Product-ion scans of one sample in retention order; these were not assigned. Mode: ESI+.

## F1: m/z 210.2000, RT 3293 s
138.1489 100
138.7850 12
153.2239 21

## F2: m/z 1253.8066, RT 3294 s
582.9083 21
596.7078 31
716.8506 97
719.6797 32
748.9304 29
799.0039 37
1028.9561 32
1091.4934 58
1096.6538 22
1186.3949 27
1217.8737 24
1220.0348 20
1222.5957 87
1236.1913 100

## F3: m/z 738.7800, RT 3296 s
95.0852 8
120.9661 68
145.9981 5
146.9816 72
164.0081 98
184.0731 46
185.0776 6
279.2687 17
533.4861 10
555.4745 12
575.5021 75
597.4845 100
679.4656 47
695.4675 13

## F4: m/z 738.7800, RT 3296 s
597.6996 42
615.6412 3
679.6831 100
680.8093 4
695.6785 76
720.8579 4

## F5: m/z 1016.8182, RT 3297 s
124.9552 6
202.2538 6
222.0109 6
281.2471 91
283.2624 14
284.9388 6
309.2789 100
325.1806 6
337.2665 7
368.3911 6
424.3630 6
566.8875 7
735.6746 6
935.9216 6

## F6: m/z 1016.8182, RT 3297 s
283.3051 16
309.3859 100
368.4372 13
412.3796 7
413.4232 17
430.5091 9
585.8760 8
639.9036 9
768.9314 8
772.8774 7
956.9087 9
982.0920 9
999.1288 44
1000.1403 15

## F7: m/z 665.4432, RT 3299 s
552.6397 7
553.6229 7
555.7161 4
580.9539 7
581.8262 6
605.8259 4
607.8677 14
608.6392 79
609.6214 100
630.8610 7
633.8760 6
646.7894 23
647.7878 36
648.7334 16

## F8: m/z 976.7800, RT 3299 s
281.2474 97
309.2787 100
439.2042 5
440.2077 7
495.2642 8
496.2687 16
497.2711 8
552.3334 7
553.3349 5

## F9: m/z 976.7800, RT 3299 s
309.3767 17
496.3967 4
551.5194 8
552.5279 20
553.5247 11
607.5847 36
608.5878 100
609.5692 94

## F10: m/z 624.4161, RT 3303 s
324.6540 4
511.7995 7
512.5543 9
536.7553 7
564.6997 7
566.8950 15
567.6447 10
568.5356 100
588.7467 3
594.7013 5
606.1788 13
606.8210 44
607.7106 15

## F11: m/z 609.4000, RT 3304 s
496.4259 5
497.4229 10
551.6072 4
552.5596 32
553.5131 100
554.3040 5

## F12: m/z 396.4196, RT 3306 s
110.1120 37
140.1752 39
221.9731 38
225.2048 54
241.3034 59
268.7333 42
300.7842 76
311.7854 33
341.9088 98
346.8465 32
360.6588 100

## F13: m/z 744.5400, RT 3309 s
184.1297 12
185.0993 3
601.7195 9
602.7783 13
603.7278 100
604.6224 4

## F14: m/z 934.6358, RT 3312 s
604.0836 15
604.9534 13
611.7679 27
627.7424 12
629.7660 33
662.7961 12
668.5994 26
740.8463 14
748.7913 32
778.3625 12
873.9924 20
902.1154 21
916.8214 100
917.8408 26

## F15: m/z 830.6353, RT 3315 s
184.1720 51
575.7635 15
631.8848 14
643.8610 10
644.8501 17
645.8452 100
647.7935 9
716.8820 8
718.8870 11
770.9821 13
771.8622 57
772.8813 46
812.9872 44
813.9913 7

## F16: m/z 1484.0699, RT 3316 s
184.0731 49
262.8628 4
452.1443 4
539.5347 4
601.5175 100
736.9435 4
833.6763 4
1026.8494 4
1146.5223 4
1191.6326 4
1260.7084 4
1268.3054 10
1286.4104 4
1296.9694 11

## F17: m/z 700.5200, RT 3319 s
335.3620 15
336.3448 23
337.3602 13
362.3047 4
364.3836 72
365.3927 100
366.3902 50
390.4187 14
391.4185 14
392.3837 8
681.7530 16
682.7344 40

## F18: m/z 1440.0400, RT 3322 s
169.8579 6
184.0730 100
185.0775 18
234.0016 6
371.6995 8
538.5494 12
601.5259 6
1133.8423 5
1225.4252 6
1262.4613 9
1263.0332 10
1295.4365 6
1298.2065 11
1309.0991 8

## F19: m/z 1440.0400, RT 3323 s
364.4106 6
601.6926 100
698.7191 30
719.8346 9
720.7903 10
734.8217 4
742.6866 85
784.8590 5
964.9873 14

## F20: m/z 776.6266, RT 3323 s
95.0856 7
97.1013 5
121.1011 4
124.9999 7
184.0732 100
185.0770 31
186.0776 34
187.0810 5

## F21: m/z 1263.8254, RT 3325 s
628.6877 36
647.9551 97
648.8536 52
753.8123 37
774.9286 67
972.0693 99
972.8807 74
1021.2854 40
1085.4525 38
1102.3262 33
1152.5015 56
1175.9923 49
1229.2445 49
1246.3678 100

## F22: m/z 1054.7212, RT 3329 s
550.8281 24
568.7410 100
730.7797 20
892.2152 11
892.9346 43
1037.1263 9

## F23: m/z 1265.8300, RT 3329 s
311.3504 72
538.7458 49
605.8823 83
608.6102 52
651.1334 100
689.6234 62
811.9718 60
830.4003 68
886.8480 57
949.4954 51
974.1312 89
1177.4144 69
1206.2170 67
1208.3964 69

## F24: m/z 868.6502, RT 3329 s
184.1322 37
561.7186 22
603.8292 13
627.8772 11
682.8325 16
683.7867 76
685.8203 12
747.8618 14
756.9332 20
809.9282 16
810.9816 100
850.2047 15
850.8710 69
851.8707 19

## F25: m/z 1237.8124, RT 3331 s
732.6618 36
774.6774 46
811.9159 93
812.9307 67
830.0308 36
883.7623 50
886.9154 68
896.0988 57
940.1128 93
996.8768 100
1179.1388 48
1184.2206 34
1210.3810 49
1220.2858 81

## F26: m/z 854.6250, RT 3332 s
276.1726 12
279.3497 3
294.1955 23
543.6671 5
561.6774 100
614.5269 8
702.6837 23
756.6807 7
836.8485 71

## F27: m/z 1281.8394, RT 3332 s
395.9299 34
435.8069 34
506.4700 37
719.0536 36
743.0101 49
743.9242 39
744.9628 100
780.7712 39
996.1669 55
1053.0228 35
1184.3175 29
1186.3734 28
1238.1635 42
1264.4362 58

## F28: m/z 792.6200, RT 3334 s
184.1573 9
605.7839 12
606.8013 18
607.7667 100
612.8413 28
614.9399 3
630.9265 8
651.7477 20

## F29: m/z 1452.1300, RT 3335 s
716.8748 9
717.8455 11
718.7801 100
719.7303 5
732.8285 13
733.9301 4
734.8065 65
735.7914 13
736.8473 4
748.8074 13
901.9750 3
917.8744 9
1393.5181 5

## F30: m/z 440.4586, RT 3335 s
97.1010 9
226.2155 7
282.2785 7
296.3305 10
300.3260 9
310.3463 8
328.3569 48
338.3786 8
354.3732 8
366.3728 100
380.4248 7
410.4305 7
422.4360 58
440.4547 18

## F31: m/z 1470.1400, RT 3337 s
734.7975 91
735.7670 100
736.7461 20
748.8071 15
749.7981 15
750.7831 4
917.9503 5
918.9141 7
1410.4910 4

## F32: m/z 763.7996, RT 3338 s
95.0857 4
120.9661 15
146.9816 13
164.0082 18
184.0732 100
185.0766 20
186.0776 7
382.4026 4
383.4046 5
601.5190 15
623.5005 19
705.4832 5

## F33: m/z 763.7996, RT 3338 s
184.0940 20
185.1728 7
384.2719 13
577.7196 4
578.7646 5
579.7469 40
581.8881 4
623.7592 100
641.7019 6
705.7285 90
706.8712 3
721.6753 65
722.6418 4
746.8801 14

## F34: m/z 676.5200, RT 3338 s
313.3543 10
364.3825 64
365.3959 100
366.3692 63
367.0122 3
391.3990 4
392.4086 5
657.7695 4
658.7294 35

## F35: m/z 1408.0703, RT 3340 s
628.2495 5
692.7470 17
734.8282 100
736.8356 18
810.8434 7
820.7292 7
870.8633 5
875.4695 5
899.9862 5
932.4054 8
1046.1615 6
1225.1615 10
1248.4308 5
1368.2521 6

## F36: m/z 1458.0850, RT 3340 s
601.8367 33
716.9006 31
719.2212 10
720.8113 15
721.9773 22
734.8881 100
735.9628 11
736.8448 14
737.8416 13
738.7850 14
742.2269 16
742.8988 44
784.9214 23
920.8690 10

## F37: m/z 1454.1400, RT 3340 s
718.8385 90
719.8294 100
720.8257 22
732.8491 10
733.9020 14
734.8348 54
735.8307 63
736.8182 15
748.8506 11
749.8723 13
903.0013 3
917.8687 8
918.9080 13
1394.4884 7

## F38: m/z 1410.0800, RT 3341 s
690.7947 32
692.8615 73
693.5468 39
718.8688 100
731.7985 30
734.7291 92
735.8217 99
736.8573 90
784.8372 30
858.8574 37
860.0465 92
876.9598 41
901.9148 35
1322.5879 44

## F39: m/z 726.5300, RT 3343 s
335.3637 13
336.3824 17
337.3633 8
362.3859 3
388.3742 4
390.4173 83
391.4233 100
392.4195 37
546.7167 10
564.7936 3
707.7579 22
708.7429 26

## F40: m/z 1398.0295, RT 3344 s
335.3011 4
364.3806 12
390.3842 27
533.7844 6
583.7537 5
674.8115 25
706.8258 10
724.7365 100
726.0435 4
923.1079 12
946.3782 4
947.1385 15

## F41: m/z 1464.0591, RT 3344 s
533.7702 16
605.8503 56
674.7217 65
718.8417 100
719.8970 76
730.8776 30
732.9008 20
734.2326 15
734.8914 25
744.8575 66
745.8257 42
746.7934 39
1013.0135 42
1404.3827 11

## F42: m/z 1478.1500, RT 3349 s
718.7906 100
732.8586 10
734.7668 36
735.7703 14
742.7639 10
743.7903 15
744.7933 44
748.8280 7
758.8624 7
760.7629 73
761.7869 6
774.7954 16
943.8629 12
1419.5171 6

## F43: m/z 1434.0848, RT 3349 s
627.1602 6
692.7937 4
716.8304 25
718.7792 37
719.7555 5
730.9740 7
732.9951 4
759.9572 11
760.8572 100
761.8649 7
808.6786 4
902.0231 4
1306.7876 3
1336.1906 4

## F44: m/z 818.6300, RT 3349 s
184.1501 7
631.7966 10
632.7517 17
633.7488 100
760.8601 15
800.9526 6

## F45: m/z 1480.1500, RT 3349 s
718.8390 81
719.8322 100
720.8120 27
733.8079 13
734.8530 23
735.8280 19
744.8364 27
745.8405 31
746.9022 12
760.8195 53
761.8469 68
762.8213 21
775.8774 15
945.0469 13

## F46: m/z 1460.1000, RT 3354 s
602.7020 4
716.7999 5
718.9005 40
742.8539 20
743.7809 4
744.9548 16
757.1423 6
760.8936 100
762.0067 4
785.1445 3
1250.5039 4
1335.4932 4

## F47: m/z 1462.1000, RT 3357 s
104.1069 8
184.0733 100
207.1204 4
229.2649 5
308.0653 51
309.0706 7
941.7982 4
1044.7214 4
1232.9474 5
1233.6958 5
1263.2515 5
1268.5059 10
1297.1729 8
1365.8818 5

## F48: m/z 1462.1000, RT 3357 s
308.2202 4
718.8946 34
744.3055 6
744.9334 22
756.9667 3
758.9838 3
760.8688 7
761.9171 18
762.9167 8
884.8588 100
885.8932 57
886.5541 6
1198.7114 3

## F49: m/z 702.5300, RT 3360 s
364.4501 3
390.4155 55
391.4076 100
392.3960 60
683.7796 8
684.7482 37

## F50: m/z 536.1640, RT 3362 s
149.0449 46
167.0555 17
221.0842 10
223.0635 9
225.0431 4
239.0947 7
281.0512 53
299.0618 100
341.0179 7
344.9763 21
359.0286 16
415.0366 44
503.1073 3

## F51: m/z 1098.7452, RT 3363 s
594.8060 15
612.8156 100
774.8658 18
936.3588 5
937.0530 38
1081.1703 9

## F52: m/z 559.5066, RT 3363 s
121.1079 4
147.1857 5
149.1623 4
161.1796 4
205.2180 4
233.2181 13
234.1464 4
287.3234 22
305.3761 92
313.3545 4
523.7906 14
540.8326 9
541.6857 100
542.7560 7

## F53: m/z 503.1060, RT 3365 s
149.0448 100
167.0554 38
221.0841 17
239.0943 10
264.2687 5
281.0511 44
299.0616 81
326.9654 5
341.0175 8
344.9760 56
359.0282 18
415.0364 21

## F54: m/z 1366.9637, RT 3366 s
607.0022 100
608.0186 72
689.5426 100
755.1383 31
762.2607 33
779.7715 71
786.9441 71
788.1055 45
1073.3019 33
1148.1605 69
1164.2096 62
1237.3068 45
1284.1403 31
1332.2385 42

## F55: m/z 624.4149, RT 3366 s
221.2328 5
230.9194 4
418.4644 4
431.0611 7
478.3315 6
538.6893 6
562.9440 5
568.4924 34
576.6293 5
579.6877 8
588.9406 14
589.7934 12
606.7620 100
607.6202 14

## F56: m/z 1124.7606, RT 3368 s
369.8990 25
448.2837 25
638.2715 63
639.0118 42
768.9259 26
867.8859 28
963.0155 100
966.9868 22
1007.0706 23
1008.9355 25
1048.7889 32
1082.3042 33
1107.2576 32
1119.1212 19

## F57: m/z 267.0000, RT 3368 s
95.0863 65
210.1845 100

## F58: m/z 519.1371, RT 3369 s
109.1010 9
149.0449 82
167.0557 26
225.0458 9
236.1012 7
280.2630 10
281.0515 53
299.0615 100
326.9627 9
327.1581 6
341.0117 7
344.9761 37
372.3641 5
415.0474 7

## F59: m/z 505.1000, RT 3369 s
149.0448 100
151.0415 33
167.0553 36
221.0835 14
281.0513 24
283.0480 29
299.0613 50
300.0620 16
301.0585 60
344.9754 21
346.9736 44
361.0261 19
417.0342 47
445.2709 13

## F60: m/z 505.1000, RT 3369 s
221.1646 11
222.1737 5
223.2190 6
281.2109 68
282.2265 32
283.2349 100
301.1359 5
341.1747 6
342.1643 3
343.2068 14
415.2455 9
416.1870 7
417.2169 53
487.6566 7

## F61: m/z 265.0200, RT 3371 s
136.0873 83
204.2418 100
205.2538 45
209.2180 28
220.2402 28
221.0518 19
223.1866 73

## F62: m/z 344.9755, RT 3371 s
96.9775 11
123.1121 18
127.1677 26
165.1991 8
166.9750 7
171.8738 7
256.0174 29
262.7889 9
270.1599 27
275.7601 45
299.3357 13
309.1798 17
320.6690 11
327.1936 100

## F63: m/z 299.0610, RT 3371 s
106.9179 100
142.8788 88
259.9259 95

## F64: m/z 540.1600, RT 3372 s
149.0449 52
151.0415 38
167.0552 20
169.0516 18
283.0479 56
285.0447 19
299.0616 28
300.0626 25
301.0587 100
302.0591 36
303.0564 40
346.9738 20
417.0338 20
419.0326 61

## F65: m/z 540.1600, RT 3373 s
283.2434 10
285.1926 5
506.2417 3
507.2959 38
522.7148 12
523.3375 100

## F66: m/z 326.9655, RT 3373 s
107.0404 1
140.0219 1
145.9059 1
153.0704 1
169.9641 1
180.9648 1
201.1027 1
210.9505 1
233.0370 2
296.9175 1
311.9411 3
314.9468 1
323.1407 1
326.9645 100

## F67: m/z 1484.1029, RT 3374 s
522.5963 20
577.9482 10
628.8917 9
744.8715 27
760.8960 27
761.9178 94
762.8521 60
768.7609 18
783.9518 9
786.8854 100
810.5452 9
1090.5593 10
1154.8401 11
1332.4363 10

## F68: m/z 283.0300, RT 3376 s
199.9639 11
248.9817 10
266.0207 78
267.0172 100
267.9985 31
268.9965 29

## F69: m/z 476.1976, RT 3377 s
123.1169 4
149.0448 96
167.0553 36
209.0115 4
221.0840 85
225.0426 100
227.0215 7
239.0947 50
281.0511 35
285.0086 5
295.1029 27
299.0615 69
313.1124 4
369.1196 10

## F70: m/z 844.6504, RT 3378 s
184.1322 17
657.9169 12
658.8595 19
659.8513 100
786.8787 16
826.9780 19

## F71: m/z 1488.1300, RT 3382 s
308.6997 8
744.8668 14
758.8494 7
770.8869 9
786.9292 20
787.9243 18
788.8948 15
853.8834 10
884.8429 100
885.8706 51
910.9700 50
911.8163 55
1200.1687 7
1371.2646 10

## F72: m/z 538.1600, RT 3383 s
149.0449 74
151.0417 21
167.0555 25
223.0635 12
281.0510 52
282.0513 21
283.0482 53
299.0615 85
300.0623 36
301.0587 100
344.9770 12
346.9741 29
361.0256 23
417.0347 67

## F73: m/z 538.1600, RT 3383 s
281.1669 8
282.1443 4
283.2216 9
505.2577 28
521.2404 100

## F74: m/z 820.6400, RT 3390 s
184.1407 100
184.7955 13
582.7454 3
761.7533 6
802.9904 20

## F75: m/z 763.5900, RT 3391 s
184.1258 100
185.0936 44
186.0547 25

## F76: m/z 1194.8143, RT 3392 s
563.4703 19
619.5156 24
675.5951 46
729.4788 75
731.6785 71
784.7576 30
785.5757 96
840.9224 34
841.6410 100
843.7842 15
897.0879 23
897.7488 59
899.7748 15
953.8832 16

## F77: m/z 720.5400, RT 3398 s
184.0730 100
185.0767 16
186.0776 5
579.5248 16

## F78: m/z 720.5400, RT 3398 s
184.1055 31
185.1599 8
577.7399 14
578.7130 35
579.7028 100

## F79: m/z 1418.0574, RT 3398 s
364.4455 12
559.7589 4
577.7213 100
578.3848 6
700.7134 44
718.1378 12
718.7831 66
941.1620 15

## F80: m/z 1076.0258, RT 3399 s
338.1561 24
404.4339 29
474.0861 25
538.8354 54
539.6844 26
735.8328 100
807.2234 27
808.3529 24
1002.7656 40
1013.2640 39
1017.8862 36
1019.0320 25
1058.9147 43
1060.2426 38

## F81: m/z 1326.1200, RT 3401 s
540.7484 5
786.7760 100
787.8296 40
788.8562 30

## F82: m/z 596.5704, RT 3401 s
272.2949 20
426.3976 5
454.7156 12
469.5148 5
510.8164 12
520.7363 23
522.6306 7
536.8441 6
538.7479 31
540.5221 13
561.7180 15
564.8048 6
578.5916 100
579.6384 59

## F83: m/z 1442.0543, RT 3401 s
577.6989 100
583.7762 10
601.7153 42
656.8878 4
700.8051 16
717.8726 5
718.7202 56
724.6758 91
742.6090 41
786.8243 38
787.8936 12
788.9132 5
941.0577 12
965.0887 5

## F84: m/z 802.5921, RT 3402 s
184.1735 100
520.6377 6
619.7927 11
661.8147 25
742.9072 5
743.8552 35
784.8610 67
785.8717 4

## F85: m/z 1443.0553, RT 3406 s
390.3650 21
577.6743 100
578.6854 13
579.7316 5
585.7505 5
718.6606 57
719.7612 12
720.8030 5
724.7318 8
725.7671 16
726.7479 60
786.9074 5
787.9482 6
966.9723 13

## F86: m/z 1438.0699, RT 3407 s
577.6990 71
578.7246 100
579.7261 46
717.8481 4
718.7554 38
719.7283 62
720.7083 32

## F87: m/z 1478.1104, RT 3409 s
390.4401 7
611.8456 10
710.9792 5
718.8219 23
729.4424 5
733.0852 7
744.9983 9
751.8522 15
752.8838 24
758.7906 5
760.8841 100
775.0953 9
943.9753 5
1001.2150 12

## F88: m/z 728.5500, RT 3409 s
388.4205 6
391.4675 100
392.4576 38
709.8185 20
710.8082 23

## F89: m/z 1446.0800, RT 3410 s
337.4106 7
390.3712 24
391.4115 18
577.6897 57
578.7006 100
579.7188 37
718.6635 33
719.7047 59
720.7389 40
726.7949 40
727.7493 84
728.7056 44
968.0436 18
969.1774 18

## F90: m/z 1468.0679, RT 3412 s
361.4184 10
390.3863 29
577.6858 80
601.6526 17
603.7506 7
627.6893 24
700.6202 5
718.6941 51
726.8552 11
742.6907 12
750.0894 15
750.8306 100
768.6355 22
967.1262 17

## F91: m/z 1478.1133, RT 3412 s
577.7094 43
612.9346 15
692.7782 15
718.8357 100
719.9037 26
720.7748 24
760.8411 55
761.8420 42
762.9115 75
768.7388 25
787.9629 12
945.3364 17
1224.1527 13
1307.9198 15

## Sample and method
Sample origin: Homo sapiens
Acquired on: LTQ Orbitrap Velos
Study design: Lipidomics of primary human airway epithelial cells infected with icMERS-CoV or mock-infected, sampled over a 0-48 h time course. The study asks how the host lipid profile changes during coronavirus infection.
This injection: material: primary human airway epithelial cells; time: 24 h; treatment: icMERS-CoV infection; method: lipidomics LC-MS/MS positive mode, HSS T3 column, LTQ Orbitrap Velos
Dataset: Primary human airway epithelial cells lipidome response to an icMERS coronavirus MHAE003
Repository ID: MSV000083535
